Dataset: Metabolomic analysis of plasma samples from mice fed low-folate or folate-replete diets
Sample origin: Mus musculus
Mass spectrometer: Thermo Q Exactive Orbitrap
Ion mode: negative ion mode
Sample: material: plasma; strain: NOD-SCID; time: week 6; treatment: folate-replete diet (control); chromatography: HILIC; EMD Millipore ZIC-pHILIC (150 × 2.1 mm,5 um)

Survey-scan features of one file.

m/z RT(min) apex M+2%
94.981 4.27 3.7e6 -
103.040 4.27 3.3e6 -
146.909 4.31 5.8e5 -
166.055 4.33 3.1e6 -
87.009 4.33 1.5e6 -
91.022 4.33 8.0e5 -
214.018 4.41 1.5e6 5
87.009 4.43 2.7e6 1
94.981 4.63 3.7e6 -
174.078 4.63 6.0e5 -
128.036 4.65 3.3e6 -
110.976 4.65 5.4e5 -
218.104 4.67 2.3e6 -
112.052 4.71 1.1e6 -
164.072 4.73 7.9e5 -
166.018 4.83 4.8e5 -
164.072 4.97 1.3e7 -
166.018 4.97 4.6e6 -
111.020 4.99 6.0e5 -
411.124 5.01 8.8e5 3
147.046 5.01 6.8e5 -
164.072 5.03 1.4e7 -
338.038 5.03 5.8e5 -
174.099 5.05 6.4e6 -
166.018 5.05 5.7e6 4
173.096 5.05 4.9e5 -
181.051 5.13 5.8e6 1
245.078 5.13 5.1e5 -
166.055 5.17 3.1e6 -
94.981 5.21 3.7e6 -
91.022 5.21 7.7e5 -
196.029 5.23 1.5e6 -
103.040 5.36 2.3e6 -
130.088 5.50 5.8e6 -
89.025 5.50 2.7e6 -
137.105 5.54 1.9e6 -
139.007 5.56 5.4e5 -
154.948 5.56 5.1e5 -
160.062 5.58 5.3e5 -
170.997 5.62 6.4e5 -
89.025 5.64 7.5e7 -
94.981 5.64 4.0e6 -
137.105 5.70 5.0e6 -
89.022 5.70 1.0e6 -
366.964 5.70 4.8e5 14
130.088 5.72 2.6e7 -
131.091 5.72 1.7e6 -
269.979 5.72 1.2e6 -
348.954 5.72 6.6e5 10
271.975 5.72 5.0e5 -
270.976 5.74 4.6e6 -
221.013 5.74 6.8e5 -
192.998 5.74 6.6e5 -
187.048 5.74 6.1e5 -
89.046 5.74 5.3e5 -
288.986 5.76 1.6e6 -
115.021 5.76 6.7e5 -
89.025 5.78 1.5e8 1
187.042 5.78 4.6e7 1
186.046 5.78 1.2e7 28
94.981 5.80 4.1e6 -
87.009 5.80 4.8e5 -
90.028 5.82 5.1e6 -
103.040 5.82 1.6e6 -
187.049 5.82 6.1e5 -
89.002 5.82 5.3e5 -
166.055 5.84 3.9e6 -
89.025 5.86 1.3e8 -
201.058 5.86 7.9e5 -
103.040 5.89 2.1e6 -
194.046 5.91 1.1e6 -
89.028 5.91 6.5e5 -
94.981 5.99 3.7e6 -
91.022 6.07 7.5e5 -
152.003 6.11 6.6e5 -
137.105 6.17 4.4e6 -
267.074 6.21 7.6e6 1
94.981 6.21 3.6e6 -
135.032 6.21 1.5e6 -
148.044 6.25 1.6e6 -
91.022 6.25 7.3e5 -
196.073 6.29 9.2e5 -
134.049 6.37 5.5e5 -
128.036 6.38 1.5e7 1
89.025 6.38 3.2e6 -
155.010 6.38 6.6e5 -
111.020 6.38 5.8e5 -
148.044 6.40 4.0e6 4
166.055 6.40 2.8e6 -
91.022 6.40 9.7e5 -
354.108 6.40 5.3e5 -
203.083 6.42 3.1e7 1
377.049 6.42 2.6e6 7
154.058 6.42 1.8e6 -
302.001 6.42 1.0e6 -
116.051 6.42 9.6e5 -
139.052 6.42 4.8e5 -
232.925 6.42 4.7e5 -
429.155 6.46 1.6e6 -
414.171 6.46 8.9e5 -
225.065 6.52 1.0e6 -
170.997 6.58 6.5e5 -
91.022 6.64 7.9e5 -
172.958 6.66 1.3e6 -
187.073 6.68 1.4e6 -
139.007 6.68 6.3e5 -
163.062 6.70 3.7e6 -
249.008 6.74 6.3e5 -
126.987 6.74 4.9e5 -
166.055 6.76 3.4e6 -
137.036 6.78 1.2e6 -
91.022 6.80 8.0e5 -
223.028 6.80 6.9e5 -
146.046 6.82 1.3e6 -
124.992 6.84 2.7e7 5
327.131 6.84 1.7e6 3
163.062 6.86 2.1e7 1
119.035 6.86 9.7e5 -
185.043 6.86 5.1e5 -
130.088 6.88 8.7e5 -
137.036 6.89 2.0e6 1
189.041 6.91 1.4e6 -
243.063 6.97 5.2e6 -
153.031 6.97 4.9e5 -
203.835 7.03 5.3e5 -
94.981 7.05 3.6e6 -
172.958 7.05 2.6e6 -
154.948 7.05 1.4e6 -
166.055 7.07 3.4e6 -
123.902 7.13 6.8e5 -
293.115 7.13 5.8e5 -
259.130 7.17 1.2e6 -
94.981 7.21 4.1e6 -
166.055 7.21 3.4e6 -
196.867 7.21 4.7e5 -
116.072 7.23 1.8e7 -
122.086 7.23 1.6e6 -
132.868 7.23 9.5e5 -
134.865 7.23 8.0e5 -
151.027 7.27 4.7e6 -
91.022 7.29 8.1e5 -
191.020 7.29 6.7e5 -
129.020 7.31 6.4e5 -
152.996 7.33 1.1e6 -
120.070 7.43 1.3e6 -
173.057 7.43 6.1e5 -
166.055 7.45 3.3e6 -
152.996 7.45 2.5e6 -
123.902 7.47 8.2e5 -
194.869 7.47 5.2e5 -
114.056 7.49 7.8e6 -
120.070 7.49 1.5e6 -
166.055 7.53 3.1e6 -
187.109 7.62 4.9e5 -
179.057 7.68 1.2e6 5
123.902 7.68 9.1e5 -
180.067 7.70 1.7e7 -
383.124 7.70 1.9e6 4
202.049 7.70 9.8e5 -
391.155 7.70 7.8e5 -
287.125 7.70 5.7e5 -
190.094 7.72 5.1e6 -
354.033 7.72 2.7e6 5
393.151 7.72 1.0e6 -
364.060 7.72 7.6e5 6
232.925 7.72 5.1e5 -
105.019 7.78 6.5e5 -
149.046 7.80 6.9e5 -
91.022 7.82 7.8e5 -
212.024 7.82 5.3e5 5
166.055 7.86 2.8e6 -
166.055 7.94 2.8e6 -
76.970 8.02 4.9e5 -
277.087 8.04 8.8e5 4
205.833 8.12 5.6e5 -
123.902 8.14 8.2e5 -
94.981 8.16 4.1e6 -
172.958 8.16 1.6e6 -
167.021 8.18 1.9e6 -
173.094 8.20 5.8e5 -
166.055 8.22 2.8e6 -
91.022 8.24 7.2e5 -
164.039 8.26 8.2e5 -
89.025 8.30 1.0e6 -
91.022 8.32 8.3e5 -
94.981 8.34 4.1e6 -
189.003 8.34 8.8e5 -
245.115 8.34 5.3e5 -
335.050 8.35 1.5e7 1
357.032 8.35 7.8e5 -
167.021 8.37 3.8e7 1
168.019 8.37 5.9e5 4
169.850 8.39 4.9e5 -
245.044 8.41 1.2e6 -
132.868 8.41 5.1e5 -
165.041 8.43 9.0e5 3
270.946 8.43 6.6e5 -
303.059 8.43 5.1e5 -
222.765 8.43 4.9e5 -
178.816 8.45 1.3e6 -
123.902 8.45 1.3e6 -
89.025 8.45 1.1e6 -
176.818 8.45 8.6e5 -
239.004 8.45 6.2e5 -
125.900 8.45 5.7e5 -
337.064 8.45 4.8e5 -
135.030 8.47 1.2e7 1
134.866 8.47 3.2e6 -
279.053 8.47 1.5e6 -
323.080 8.47 9.3e5 -
180.813 8.47 6.2e5 -
171.832 8.51 8.2e5 -
272.944 8.51 6.6e5 -
169.834 8.53 1.7e6 -
167.837 8.53 1.3e6 -
80.917 8.55 1.5e6 -
78.919 8.55 1.3e6 -
91.022 8.55 6.9e5 -
254.882 8.55 4.9e5 -
134.866 8.57 6.0e6 -
132.868 8.57 5.7e6 -
157.037 8.57 3.6e6 -
226.997 8.57 3.6e6 35
136.863 8.57 1.7e6 -
170.834 8.57 1.6e6 -
168.837 8.57 1.1e6 -
172.830 8.57 8.5e5 -
142.999 8.57 5.1e5 -
650.142 8.59 9.1e5 31
258.983 8.59 7.1e5 -
208.935 8.61 2.7e6 -
210.932 8.61 1.1e6 -
260.981 8.61 7.3e5 -
312.909 8.61 5.4e5 38
232.925 8.63 9.7e5 -
286.912 8.65 9.9e5 -
361.008 8.67 1.8e6 6
196.065 8.67 5.2e5 -
94.925 8.69 9.0e5 -
507.056 8.69 5.2e5 -
319.007 8.70 6.4e6 32
283.030 8.70 4.0e6 3
318.011 8.70 1.5e6 -
282.034 8.70 1.0e6 -
471.080 8.70 7.8e5 -
128.892 8.70 7.2e5 -
89.025 8.72 2.6e6 -
246.058 8.72 1.4e6 37
92.928 8.72 1.3e6 -
130.889 8.72 8.0e5 39
250.094 8.72 6.0e5 -
96.970 8.74 1.7e6 -
280.104 8.74 1.1e6 -
98.967 8.74 6.2e5 -
128.036 8.78 8.6e5 -
313.057 8.78 5.9e5 -
308.099 8.78 4.6e5 -
215.033 8.80 1.5e8 35
113.025 8.80 1.9e6 -
118.051 8.80 1.3e6 -
132.868 8.82 4.8e6 -
71.014 8.84 8.4e5 -
118.051 8.88 4.0e6 -
88.041 8.90 1.7e6 -
292.073 8.90 4.8e5 -
89.025 8.92 3.9e6 -
130.062 8.92 1.9e6 -
323.080 8.92 5.3e5 -
123.062 8.92 5.0e5 -
143.035 8.94 8.2e5 -
154.063 8.96 1.4e7 1
88.040 8.96 6.5e6 -
171.007 8.96 1.3e6 -
242.080 8.96 9.5e5 -
318.097 8.96 5.2e5 -
298.115 8.96 4.9e5 -
367.106 8.97 3.6e7 3
366.110 8.97 9.1e6 -
163.074 8.97 5.9e6 -
113.025 8.97 3.7e6 -
130.062 8.97 2.5e6 -
123.902 8.97 1.1e6 -
91.022 8.97 8.9e5 -
195.051 8.99 1.8e7 1
383.101 8.99 5.5e6 3
382.105 8.99 1.4e6 -
310.126 8.99 1.3e6 -
283.114 8.99 5.0e5 -
125.900 8.99 4.8e5 -
88.041 9.03 9.4e6 -
353.090 9.03 1.5e6 -
165.041 9.05 2.8e6 -
94.981 9.07 4.5e6 -
101.025 9.07 2.0e6 -
123.902 9.13 1.2e6 -
215.025 9.13 6.2e5 -
89.025 9.15 5.7e6 1
170.834 9.15 1.9e6 54
293.011 9.15 1.5e6 39
85.030 9.15 1.5e6 -
119.035 9.15 1.2e6 -
168.837 9.15 1.1e6 -
87.009 9.15 8.4e5 -
76.970 9.15 6.0e5 -
113.025 9.17 6.4e6 -
179.056 9.17 4.7e6 1
161.046 9.17 3.0e6 1
71.014 9.17 2.4e6 -
143.035 9.17 1.7e6 -
95.014 9.17 8.0e5 -
101.024 9.19 2.9e6 -
359.120 9.19 1.2e6 -
131.035 9.19 9.5e5 -
302.136 9.19 4.7e5 -
547.169 9.21 4.2e6 6
546.173 9.21 1.1e6 -
94.981 9.24 4.7e6 -
555.157 9.24 9.4e5 -
445.083 9.26 1.1e6 -
307.115 9.26 1.1e6 -
167.044 9.28 9.8e5 -
124.008 9.30 1.8e7 -
325.126 9.30 5.3e6 2
313.114 9.30 2.6e6 -
361.008 9.30 1.2e6 6
145.062 9.32 6.2e7 1
127.052 9.32 5.7e6 -
128.036 9.32 3.2e6 -
123.902 9.34 1.5e6 -
292.059 9.36 1.6e6 4
79.957 9.36 5.5e5 -
382.049 9.36 4.8e5 -
124.011 9.38 5.3e5 -
271.004 9.40 2.6e6 -
131.046 9.40 1.1e6 -
175.025 9.42 2.2e6 -
304.071 9.42 6.4e5 -
174.017 9.42 6.2e5 -
124.008 9.44 7.9e7 5
79.957 9.44 7.2e5 -
125.007 9.44 6.2e5 -
249.022 9.46 1.8e6 11
499.052 9.46 5.9e5 16
125.900 9.46 5.8e5 -
466.124 9.48 2.4e6 3
124.003 9.48 6.1e5 -
124.004 9.48 5.2e5 -
341.110 9.49 1.1e6 3
126.012 9.49 4.8e5 -
131.046 9.51 1.9e6 -
132.868 9.51 1.3e6 -
94.981 9.55 4.1e6 -
297.973 9.59 5.6e5 -
91.022 9.61 6.7e5 -
375.951 9.61 5.5e5 15
188.057 9.67 2.0e6 -
172.958 9.69 1.3e6 -
104.035 9.71 2.1e6 -
114.020 9.71 7.0e5 -
166.055 9.73 1.5e6 -
217.083 9.73 9.0e5 -
186.005 9.73 8.8e5 -
223.799 9.73 4.7e5 -
284.099 9.77 1.2e6 -
104.035 9.79 6.3e6 -
89.025 9.79 1.2e6 -
170.997 9.79 5.0e5 -
286.061 9.81 5.5e6 4
108.043 9.81 1.3e6 -
166.018 9.81 1.1e6 4
278.001 9.81 8.5e5 -
232.925 9.81 5.7e5 -
214.049 9.83 8.8e5 -
146.046 9.91 1.1e7 1
152.060 9.91 1.0e7 -
128.036 9.91 1.9e6 -
134.049 9.91 1.5e6 -
91.022 9.91 7.6e5 -
147.043 9.93 1.9e6 -
131.083 9.95 1.3e7 1
174.089 9.95 8.4e6 1
89.025 9.95 1.1e6 -
349.185 9.96 8.9e5 -
371.167 9.96 8.3e5 -
247.094 9.96 7.7e5 -
174.041 9.98 9.7e6 1
196.071 9.98 8.2e5 -
130.051 10.00 5.8e5 -
94.981 10.04 4.4e6 -
160.062 10.04 3.2e6 1
245.013 10.06 8.4e5 5
137.041 10.10 1.1e7 -
159.030 10.10 5.7e6 1
132.031 10.10 2.9e6 1
115.040 10.10 8.9e5 -
89.025 10.12 1.1e6 -
171.007 10.16 1.8e6 -
224.024 10.20 2.3e6 4
173.010 10.20 8.6e5 -
172.958 10.28 3.7e6 -
